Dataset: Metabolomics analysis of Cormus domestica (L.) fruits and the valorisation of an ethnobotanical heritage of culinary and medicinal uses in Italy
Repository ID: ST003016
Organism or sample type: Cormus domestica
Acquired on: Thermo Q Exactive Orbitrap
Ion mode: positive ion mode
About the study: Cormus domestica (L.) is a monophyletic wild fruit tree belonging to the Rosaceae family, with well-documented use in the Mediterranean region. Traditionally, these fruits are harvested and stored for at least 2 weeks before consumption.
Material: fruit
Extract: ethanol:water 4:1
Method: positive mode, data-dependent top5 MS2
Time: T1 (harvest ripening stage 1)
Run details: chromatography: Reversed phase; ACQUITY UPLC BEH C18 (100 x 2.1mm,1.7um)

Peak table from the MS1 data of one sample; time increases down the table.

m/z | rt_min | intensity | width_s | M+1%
287.074 | 0.64 | 8.6e5 | 4 | -
148.039 | 0.64 | 5.5e5 | 136 | -
152.070 | 0.65 | 3.8e6 | 8 | -
123.047 | 0.65 | 3.3e6 | 11 | -
377.069 | 0.65 | 1.1e6 | 8 | -
105.037 | 0.65 | 6.5e5 | 7 | -
281.142 | 0.65 | 6.1e5 | 5 | -
145.029 | 0.65 | 5.8e5 | 4 | -
321.115 | 0.65 | 5.3e5 | 4 | -
169.013 | 0.67 | 3.6e6 | 5 | -
242.990 | 0.67 | 1.7e6 | 4 | -
283.263 | 0.67 | 1.3e6 | 150 | -
187.024 | 0.67 | 1.3e6 | 5 | -
206.026 | 0.67 | 1.1e6 | 12 | -
271.263 | 0.67 | 7.5e5 | 134 | -
127.075 | 0.67 | 6.1e5 | 8 | -
231.097 | 0.67 | 5.6e5 | 4 | -
331.063 | 0.67 | 5.6e5 | 6 | -
121.032 | 0.67 | 5.4e5 | 10 | -
241.154 | 0.68 | 6.5e6 | 13 | 14
247.129 | 0.68 | 2.6e6 | 5 | -
437.972 | 0.68 | 2.5e6 | 5 | 40
291.951 | 0.68 | 2.0e6 | 7 | -
276.987 | 0.68 | 1.3e6 | 7 | -
409.019 | 0.68 | 1.1e6 | 5 | -
302.039 | 0.68 | 9.8e5 | 5 | -
173.045 | 0.68 | 8.2e5 | 24 | -
187.108 | 0.68 | 5.7e5 | 6 | -
417.014 | 0.68 | 5.3e5 | 6 | -
87.007 | 0.68 | 5.2e5 | 11 | -
407.043 | 0.69 | 5.8e6 | 6 | 13
157.013 | 0.69 | 5.8e6 | 6 | 10
230.990 | 0.69 | 4.6e6 | 12 | -
256.129 | 0.69 | 2.9e6 | 6 | -
275.074 | 0.69 | 2.4e6 | 6 | -
189.123 | 0.69 | 2.3e6 | 5 | -
268.066 | 0.69 | 2.0e6 | 13 | -
212.007 | 0.69 | 1.8e6 | 5 | -
332.134 | 0.69 | 1.4e6 | 6 | -
308.021 | 0.69 | 8.4e5 | 4 | -
